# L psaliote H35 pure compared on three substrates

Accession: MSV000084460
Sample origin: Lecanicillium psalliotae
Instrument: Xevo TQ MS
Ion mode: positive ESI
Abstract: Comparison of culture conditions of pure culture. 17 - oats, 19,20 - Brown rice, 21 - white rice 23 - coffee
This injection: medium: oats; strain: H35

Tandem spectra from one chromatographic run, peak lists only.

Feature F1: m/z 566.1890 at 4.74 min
{"mz": [154.0860, 172.0963, 248.0927, 274.1490, 296.0646, 297.0770, 309.0736, 309.0856, 309.1613, 311.0946, 314.0767, 321.0783, 323.0521, 323.0948, 324.0615, 325.0672, 327.0911, 337.1584, 338.0795, 339.0839, 341.1073, 349.0689, 351.0871, 366.0744, 367.0803, 368.0862, 369.0916, 390.1460, 395.0722, 396.0834, 548.1545, 550.3427, 550.3770, 551.2910],
 "intensity": [98, 63, 41, 46, 42, 80, 67, 49, 65, 63, 44, 52, 88, 107, 186, 119, 40, 45, 66, 113, 41, 59, 94, 81, 999, 211, 56, 42, 263, 39, 66, 67, 43, 42]}

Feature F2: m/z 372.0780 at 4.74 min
{"mz": [244.1987, 289.1791, 291.0717, 298.0784, 301.1910, 302.0587, 315.1415, 316.1025, 318.0629, 326.1040, 329.1325, 329.2142, 332.1138, 332.9866, 344.1161, 346.1265, 357.0637, 357.2155, 357.2486, 358.2119],
 "intensity": [166, 180, 276, 190, 758, 204, 192, 268, 166, 168, 195, 176, 184, 205, 204, 319, 268, 999, 634, 422]}

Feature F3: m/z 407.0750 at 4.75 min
{"mz": [264.1671, 294.1104, 295.1216, 321.1611, 322.0715, 322.1093, 323.0700, 323.0887, 323.1111, 328.0461, 345.1624, 347.1965, 350.0977, 351.1010, 362.0856, 362.2713, 377.2767, 378.0949, 380.1116, 381.1150, 389.1278, 389.2205, 389.2825, 391.0512, 391.0894, 392.1058],
 "intensity": [128, 368, 103, 122, 592, 216, 142, 147, 155, 103, 112, 398, 999, 258, 113, 185, 102, 684, 469, 127, 112, 168, 98, 96, 168, 109]}

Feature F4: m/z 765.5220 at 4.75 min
{"mz": [85.0312, 109.1005, 135.0417, 157.1010, 183.1476, 249.0949, 253.1835, 253.1971, 254.1970, 271.2005, 287.1410, 288.1263, 322.0300, 341.3943, 347.1808, 359.2185, 379.1207, 381.1744, 384.1445, 459.1698, 537.3334, 550.3762, 579.3384, 581.3240, 584.1534, 619.1735, 663.3147, 695.1934, 733.2781],
 "intensity": [266, 189, 136, 407, 135, 152, 319, 999, 295, 140, 140, 140, 140, 130, 132, 247, 143, 177, 529, 133, 167, 124, 219, 183, 129, 336, 129, 310, 126]}

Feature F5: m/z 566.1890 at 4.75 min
{"mz": [154.0872, 192.0663, 195.1095, 244.1274, 262.1460, 309.1533, 313.0739, 321.0718, 323.0543, 323.0877, 324.0556, 325.0680, 331.0820, 339.0931, 351.0807, 367.0795, 368.0876, 390.1362, 395.0732, 396.0804, 408.1742, 435.0680, 456.2462, 491.2621, 520.1662, 547.3047, 548.3641],
 "intensity": [156, 155, 72, 84, 300, 114, 76, 87, 119, 155, 64, 105, 240, 113, 122, 999, 254, 102, 287, 69, 114, 66, 197, 70, 73, 99, 72]}

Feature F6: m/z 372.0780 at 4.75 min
{"mz": [227.0663, 237.1696, 241.0992, 246.0594, 255.0605, 273.0656, 273.0776, 285.1615, 290.0684, 290.1470, 291.0517, 292.0627, 301.1941, 315.1825, 318.0638, 328.0349, 346.1286, 355.1786, 356.2210, 357.2162, 372.0728],
 "intensity": [171, 200, 177, 454, 278, 677, 215, 210, 308, 221, 228, 934, 187, 174, 999, 281, 357, 186, 185, 526, 380]}

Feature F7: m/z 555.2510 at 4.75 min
{"mz": [69.0698, 250.0992, 250.1145, 251.1090, 262.1093, 286.1422, 312.2779, 358.1660, 371.2134, 382.1624, 384.1437, 385.1513, 422.0978, 442.1458, 454.2405, 513.2525, 537.2219, 537.2458, 538.2183, 539.2669, 541.3550],
 "intensity": [106, 258, 254, 90, 130, 93, 132, 304, 112, 131, 999, 165, 99, 205, 100, 115, 541, 136, 285, 104, 106]}

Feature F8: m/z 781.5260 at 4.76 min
{"mz": [81.0386, 86.0960, 96.0551, 109.0283, 120.0846, 124.9999, 127.0360, 133.1015, 135.0463, 135.1181, 157.1027, 159.1168, 161.1311, 184.0730, 185.0772, 187.0601, 197.1277, 253.1947, 254.1966, 271.2054, 272.2134, 357.1666, 442.1170, 485.2498, 503.1626, 563.2205, 596.7323, 621.3288, 635.0758, 701.1770, 705.3707, 705.3970, 751.3129, 763.4225, 764.4257, 781.5220],
 "intensity": [43, 65, 22, 28, 24, 34, 40, 30, 43, 21, 40, 21, 32, 999, 45, 38, 21, 235, 62, 27, 27, 26, 47, 32, 23, 21, 23, 47, 30, 23, 32, 23, 24, 148, 83, 24]}

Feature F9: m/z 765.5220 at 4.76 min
{"mz": [109.0311, 127.0419, 129.0548, 140.0734, 157.1019, 248.0899, 250.1045, 253.1949, 254.2009, 347.1711, 384.1389, 410.2935, 439.1503, 441.2954, 443.1671, 444.1578, 475.2884, 476.1160, 495.1767, 504.3317, 505.2394, 520.2863, 531.1732, 557.1730, 590.3026, 592.1725, 594.1735, 620.1949, 635.1619, 689.7188, 711.2219, 732.3959, 735.3130, 736.2219],
 "intensity": [527, 420, 396, 467, 665, 693, 504, 999, 787, 387, 402, 857, 603, 476, 526, 521, 462, 462, 490, 721, 448, 457, 387, 783, 498, 726, 401, 504, 387, 401, 627, 599, 486, 387]}

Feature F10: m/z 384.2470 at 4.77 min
{"mz": [81.0722, 85.1026, 113.0956, 133.1012, 149.1326, 177.1302, 243.2115, 255.2313, 261.2219, 266.2471, 278.2486, 279.2496, 280.2621, 281.2662, 289.2183, 295.2213, 296.2587, 297.2621, 306.2431, 307.2323, 308.2579, 314.2711, 320.2589, 321.2617, 322.2736, 324.2534, 325.2577, 329.0658, 330.0702, 338.2662, 339.2692, 342.2619, 366.2640, 367.2674, 368.2693, 368.3155],
 "intensity": [21, 20, 29, 45, 20, 19, 53, 19, 27, 40, 669, 156, 133, 24, 53, 21, 346, 70, 152, 68, 97, 45, 999, 231, 119, 211, 50, 152, 33, 189, 35, 145, 488, 111, 26, 48]}

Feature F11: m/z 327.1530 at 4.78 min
{"mz": [147.0772, 167.0713, 169.0767, 187.1129, 190.0544, 198.0336, 216.1013, 231.1576, 258.1373, 264.1664, 280.1468, 280.2565, 281.1956, 283.1153, 290.1075, 294.0788, 298.1310, 299.0619, 309.0649, 309.1394, 309.1820, 313.2178],
 "intensity": [359, 391, 627, 317, 385, 372, 856, 346, 378, 333, 302, 309, 608, 298, 349, 308, 803, 388, 348, 327, 999, 396]}

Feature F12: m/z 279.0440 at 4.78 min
{"mz": [131.0880, 135.0789, 159.1215, 164.1077, 168.0979, 180.1003, 185.0005, 185.1367, 194.1889, 195.0569, 197.1315, 201.0459, 202.0438, 211.1466, 217.0474, 221.1376, 222.1793, 223.1450, 233.0747, 235.1493, 252.1496, 260.2401, 261.2063, 262.2546, 263.1445, 263.2270, 264.1943],
 "intensity": [48, 53, 77, 396, 68, 525, 47, 88, 165, 57, 62, 999, 50, 63, 46, 51, 70, 59, 82, 47, 46, 181, 61, 56, 50, 47, 85]}

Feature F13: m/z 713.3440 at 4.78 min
{"mz": [159.0788, 175.0780, 241.1870, 271.2062, 357.1001, 360.2272, 371.1542, 393.2384, 418.2059, 420.2499, 424.1134, 425.2515, 432.1916, 434.2213, 449.2799, 459.2164, 487.2474, 497.3195, 505.2370, 523.1710, 525.1182, 527.2450, 543.1133, 543.1295, 565.1865, 570.3328, 577.1985, 577.3696, 664.2116, 683.4941, 695.2385, 696.1841, 696.2654, 696.3983, 698.2121, 713.3402],
 "intensity": [397, 288, 293, 466, 634, 437, 283, 283, 327, 471, 519, 394, 288, 399, 451, 336, 375, 567, 704, 283, 283, 470, 343, 832, 413, 432, 303, 322, 298, 302, 283, 372, 408, 381, 302, 999]}

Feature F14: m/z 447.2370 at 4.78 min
{"mz": [86.0956, 95.0470, 95.0583, 120.0815, 145.0998, 208.1312, 209.1388, 214.1221, 224.1046, 226.1389, 242.1163, 243.1229, 260.1211, 260.1361, 261.1239, 272.1588, 309.1954, 327.2137, 331.1376, 337.1901, 355.1919, 383.2273, 385.2265, 389.2334, 390.0993, 391.1248, 401.2342, 401.2518, 402.1704, 411.2282, 429.2328, 430.2354, 433.1051, 433.1458, 447.2437],
 "intensity": [108, 52, 51, 156, 55, 200, 69, 189, 396, 52, 925, 167, 85, 52, 76, 84, 197, 75, 60, 64, 76, 63, 76, 91, 94, 53, 117, 175, 57, 266, 436, 64, 54, 51, 999]}

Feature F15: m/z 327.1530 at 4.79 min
{"mz": [167.0588, 212.1562, 228.1118, 267.1414, 270.0733, 274.0655, 280.2077, 284.0909, 285.1108, 285.1604, 298.1105, 298.1405, 299.1375, 299.1900, 309.0752, 309.2079, 310.0684, 313.1157, 313.2210],
 "intensity": [350, 353, 332, 370, 457, 382, 528, 609, 330, 721, 553, 682, 415, 335, 999, 336, 447, 411, 389]}

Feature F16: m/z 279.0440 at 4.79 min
{"mz": [81.0665, 119.0872, 164.1055, 168.1027, 179.1120, 180.1004, 194.1137, 195.1208, 201.0464, 202.0442, 207.1204, 208.1215, 209.1309, 222.0785, 222.1040, 223.1080, 235.0782, 237.1632, 240.0657, 240.0801, 255.0678, 265.1602, 272.7248],
 "intensity": [88, 48, 123, 62, 52, 141, 65, 50, 999, 93, 63, 72, 62, 67, 51, 60, 83, 143, 56, 81, 51, 110, 75]}

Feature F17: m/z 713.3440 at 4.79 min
{"mz": [160.1385, 173.0755, 213.1156, 249.0409, 259.0916, 296.0868, 346.1688, 353.1015, 359.1750, 367.1563, 371.2048, 374.1264, 382.1486, 399.1398, 403.0876, 422.1737, 426.0938, 452.1914, 466.2181, 497.1124, 498.3699, 525.1140, 526.1112, 527.1310, 537.2289, 543.1289, 585.1576, 652.4429, 665.1850, 713.3473],
 "intensity": [304, 167, 150, 165, 279, 190, 258, 162, 175, 169, 205, 165, 177, 171, 228, 194, 226, 209, 169, 173, 308, 152, 154, 167, 272, 999, 241, 245, 163, 213]}

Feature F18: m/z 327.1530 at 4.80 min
{"mz": [147.1187, 157.1009, 168.0807, 180.1489, 182.0932, 257.1151, 266.1905, 267.1964, 268.1178, 274.0940, 280.2059, 282.2188, 284.0874, 286.1085, 293.1942, 298.1087, 299.0831, 302.1039, 309.0762, 309.1837, 311.0939],
 "intensity": [272, 373, 706, 228, 244, 197, 674, 357, 293, 183, 798, 198, 307, 344, 192, 264, 259, 462, 999, 757, 244]}

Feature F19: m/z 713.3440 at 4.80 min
{"mz": [70.0690, 95.0473, 120.0831, 135.0472, 155.0687, 182.1500, 183.1466, 194.1170, 259.0956, 283.1520, 289.1373, 338.0620, 351.1536, 365.1605, 367.1387, 373.1949, 390.0585, 400.0938, 422.1624, 434.2632, 453.1804, 459.1139, 513.2891, 528.1276, 534.1991, 543.0991, 568.1338, 577.1981, 579.2373, 684.1686, 684.3893, 696.1958, 696.2784, 697.3457, 698.1345],
 "intensity": [530, 381, 404, 427, 423, 446, 590, 586, 661, 454, 348, 381, 518, 361, 362, 571, 353, 390, 660, 507, 353, 367, 502, 455, 400, 372, 486, 999, 341, 413, 376, 564, 376, 427, 344]}

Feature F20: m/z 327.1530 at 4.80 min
{"mz": [130.0632, 147.1161, 157.0994, 168.0804, 169.0891, 182.0939, 184.0729, 214.0871, 228.1019, 240.0952, 265.0786, 266.1890, 267.1909, 280.2029, 281.0853, 281.1870, 281.2104, 283.1665, 284.0946, 302.1057, 309.0723, 309.1826, 311.0902],
 "intensity": [196, 291, 297, 999, 164, 170, 197, 239, 186, 169, 182, 942, 236, 393, 174, 220, 193, 153, 291, 327, 371, 385, 182]}

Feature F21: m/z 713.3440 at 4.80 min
{"mz": [135.0453, 155.0728, 173.0235, 183.1505, 210.0772, 302.1420, 316.0822, 340.1342, 353.1947, 364.1693, 383.1005, 388.1625, 415.1921, 417.1684, 423.1374, 445.2445, 450.1619, 479.6993, 483.1317, 498.3703, 508.2486, 515.1170, 543.1256, 549.3338, 561.1663, 593.1577, 600.2231, 652.4038, 662.2330, 681.2470, 683.3591, 684.2861, 695.2070, 695.2918, 713.3336],
 "intensity": [550, 759, 479, 408, 601, 486, 418, 379, 513, 433, 510, 469, 397, 387, 392, 652, 576, 999, 898, 418, 403, 536, 800, 413, 418, 515, 382, 584, 510, 484, 647, 458, 413, 406, 967]}

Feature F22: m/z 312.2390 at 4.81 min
{"mz": [119.0856, 161.1309, 171.1200, 191.1052, 194.8856, 251.2879, 253.1913, 267.2092, 268.2067, 271.2194, 277.1953, 278.2493, 293.1962, 294.1162, 294.2766, 295.2058, 295.2860, 296.1301, 296.2068, 296.2578, 297.2303, 312.2412],
 "intensity": [73, 233, 74, 94, 68, 74, 72, 88, 61, 67, 117, 99, 61, 68, 999, 277, 111, 66, 62, 158, 74, 72]}

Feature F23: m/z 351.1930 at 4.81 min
{"mz": [189.1009, 249.1222, 250.1260, 273.1974, 301.1915, 319.2017, 320.2042, 321.2112, 333.2187],
 "intensity": [11, 90, 14, 25, 32, 999, 189, 59, 14]}

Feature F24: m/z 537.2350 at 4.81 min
{"mz": [86.0950, 120.0804, 124.9980, 184.0729, 185.0733, 227.1539, 248.0927, 249.0769, 249.0960, 250.1072, 251.1030, 266.0361, 272.1272, 288.1243, 358.1602, 384.1430, 385.1447, 388.2250, 396.0513, 398.1740, 427.1587, 497.2832, 518.3871, 519.1725, 519.2439, 520.1993, 520.2452],
 "intensity": [69, 39, 51, 591, 35, 36, 150, 43, 131, 59, 45, 50, 37, 39, 244, 999, 243, 40, 55, 44, 41, 64, 37, 45, 128, 45, 58]}

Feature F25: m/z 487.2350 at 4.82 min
{"mz": [107.0831, 250.1091, 300.0836, 328.0818, 328.1256, 342.0981, 351.1548, 356.0762, 372.2025, 373.1752, 374.1191, 375.1213, 391.1871, 392.1843, 408.2122, 413.1696, 414.0630, 424.2107, 426.2267, 468.3313, 469.2329, 469.3303, 470.2347, 470.3405],
 "intensity": [95, 158, 97, 999, 98, 105, 124, 168, 93, 188, 495, 107, 366, 113, 120, 208, 86, 104, 244, 312, 544, 194, 296, 225]}

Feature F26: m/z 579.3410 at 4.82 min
{"mz": [157.0980, 242.1791, 243.1832, 253.1915, 342.0871, 351.0782, 367.1402, 368.1476, 407.0767, 435.1102, 463.1002, 473.1981, 481.1104, 487.1689, 505.2313, 506.2375, 519.1887, 533.2218, 546.1328, 561.2267, 561.3051, 562.2320, 563.3345, 564.3456, 564.4873],
 "intensity": [88, 358, 153, 192, 82, 81, 999, 314, 89, 74, 115, 87, 91, 116, 343, 109, 90, 193, 75, 340, 82, 96, 73, 110, 102]}

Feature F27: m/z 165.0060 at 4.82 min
{"mz": [67.9352, 115.0526, 127.0539, 136.0171, 136.0783, 139.0464, 140.0574, 141.0670, 145.0667, 152.0627, 153.0677, 154.0751, 163.0524],
 "intensity": [165, 102, 999, 79, 146, 113, 142, 185, 207, 544, 370, 150, 199]}

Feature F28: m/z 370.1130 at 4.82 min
{"mz": [183.0512, 211.0487, 212.0501, 239.0446, 240.0470, 257.0540, 260.1288, 288.0863, 288.1250, 289.0844, 316.1139, 317.1211, 318.0533, 324.1235, 324.1422, 325.1394, 329.0484, 329.0630, 330.0690, 330.1292, 331.1364, 341.1829, 344.0695, 346.1256, 352.1042, 356.1126],
 "intensity": [148, 999, 126, 866, 174, 206, 562, 583, 122, 135, 639, 221, 302, 441, 386, 216, 268, 126, 161, 659, 139, 156, 115, 238, 110, 216]}

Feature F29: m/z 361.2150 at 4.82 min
{"mz": [104.0380, 113.0961, 167.0560, 206.0522, 241.2173, 249.1005, 250.1077, 258.0692, 266.2466, 267.2521, 276.0465, 278.2464, 279.2475, 280.2591, 281.2676, 284.2586, 288.0815, 296.2590, 297.2607, 301.1474, 301.1766, 306.2357, 307.2318, 314.2681, 315.2685, 324.2503, 325.2566, 342.2637, 343.2654, 344.2244],
 "intensity": [58, 54, 45, 61, 57, 47, 66, 44, 251, 94, 57, 539, 152, 136, 47, 71, 45, 999, 314, 45, 44, 62, 51, 610, 226, 201, 65, 583, 173, 45]}

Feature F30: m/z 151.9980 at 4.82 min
{"mz": [72.9391, 98.0173, 102.0502, 109.0291, 110.0297, 113.9622, 115.0559, 128.0659, 129.0678, 129.1508, 135.0324, 136.0167, 136.0343, 139.0614, 141.0671],
 "intensity": [417, 437, 827, 406, 625, 968, 404, 531, 843, 531, 999, 765, 796, 499, 593]}

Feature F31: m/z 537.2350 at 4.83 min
{"mz": [184.0730, 185.0808, 248.0884, 250.1033, 271.1416, 345.1390, 346.1360, 358.1652, 359.1653, 379.1576, 380.1160, 380.1828, 384.1428, 385.1486, 386.1544, 388.2245, 398.1907, 408.1016, 480.0941, 495.2525, 496.2742, 497.2956, 518.3192, 519.2079, 519.2450, 520.2010],
 "intensity": [265, 33, 72, 37, 33, 59, 47, 195, 54, 37, 46, 41, 999, 255, 39, 66, 33, 45, 43, 34, 34, 60, 38, 39, 63, 38]}

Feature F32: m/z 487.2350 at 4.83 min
{"mz": [250.1063, 285.1385, 311.1600, 328.0758, 329.0754, 347.1574, 356.1310, 373.1709, 374.1199, 385.1054, 391.1828, 398.1973, 408.2144, 409.1998, 413.1625, 426.2312, 459.3212, 468.3380, 469.2133, 469.2342, 469.2994, 469.3308, 470.2279, 470.2523, 470.3460, 472.3092, 487.2404],
 "intensity": [116, 87, 81, 311, 86, 86, 107, 132, 186, 114, 219, 84, 132, 95, 96, 147, 98, 380, 267, 525, 103, 124, 82, 112, 141, 105, 999]}

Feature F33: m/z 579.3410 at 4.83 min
{"mz": [126.0902, 211.1690, 242.1767, 243.1815, 339.0441, 343.0789, 343.2346, 343.3257, 367.1365, 368.1416, 422.0880, 428.1560, 462.2385, 473.2123, 481.1103, 505.2272, 506.2346, 533.2026, 533.2343, 560.3307, 561.2111, 561.2366, 564.3369],
 "intensity": [207, 186, 766, 153, 153, 193, 194, 162, 999, 519, 245, 166, 171, 147, 366, 542, 173, 155, 222, 154, 183, 225, 253]}

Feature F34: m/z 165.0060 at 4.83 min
{"mz": [83.9322, 107.0520, 107.0721, 114.0513, 124.9539, 127.0443, 127.0582, 139.0397, 139.0758, 140.0498, 141.0683, 145.0653, 152.0615, 153.0688, 154.0753],
 "intensity": [176, 176, 306, 196, 322, 209, 999, 227, 206, 317, 523, 282, 925, 552, 285]}

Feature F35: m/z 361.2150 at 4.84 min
{"mz": [222.1113, 230.1741, 241.2165, 244.1910, 249.0944, 249.1566, 250.1070, 258.1526, 266.2473, 272.1492, 276.0528, 278.2473, 279.2539, 280.2633, 283.1935, 296.2571, 297.2629, 314.2687, 315.1634, 315.2638, 319.2168, 321.0667, 321.1619, 324.2566, 329.1441, 342.2643, 343.2741],
 "intensity": [110, 104, 102, 148, 96, 148, 167, 96, 253, 194, 116, 530, 308, 190, 105, 999, 242, 394, 172, 175, 100, 110, 95, 273, 97, 494, 140]}

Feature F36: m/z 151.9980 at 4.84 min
{"mz": [72.9385, 82.0165, 87.0273, 96.0038, 97.0608, 108.0432, 110.0173, 111.9875, 113.9630, 114.0465, 115.0568, 115.9602, 126.0555, 128.0312, 140.0473, 141.0692, 141.0821],
 "intensity": [271, 179, 188, 196, 221, 188, 161, 376, 999, 273, 658, 195, 342, 162, 205, 476, 177]}

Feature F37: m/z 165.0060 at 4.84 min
{"mz": [121.0545, 123.0105, 124.0364, 124.9584, 127.0494, 127.0583, 139.0368, 140.0523, 142.0579, 149.0610, 151.0558, 152.0672, 153.0687, 154.0748, 163.0536],
 "intensity": [292, 264, 253, 482, 999, 552, 348, 461, 295, 326, 225, 326, 797, 320, 455]}

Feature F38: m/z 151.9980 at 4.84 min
{"mz": [72.9369, 79.0565, 81.0719, 112.0475, 114.0450, 115.0503, 127.0530, 135.0310],
 "intensity": [587, 275, 872, 597, 523, 882, 247, 999]}

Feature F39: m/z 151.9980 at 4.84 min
{"mz": [112.9673, 113.9634, 115.0542, 128.0472, 135.0305],
 "intensity": [452, 999, 479, 821, 519]}

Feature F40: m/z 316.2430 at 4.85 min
{"mz": [95.0871, 109.1026, 234.2134, 235.0401, 237.2257, 245.2243, 249.0379, 250.2518, 251.2405, 261.2255, 262.2527, 263.2411, 268.2639, 272.0546, 273.1502, 275.0724, 280.2625, 281.2658, 290.0594, 298.2721, 299.2771],
 "intensity": [43, 60, 33, 31, 36, 33, 48, 103, 36, 37, 122, 48, 50, 43, 31, 37, 999, 246, 41, 716, 118]}
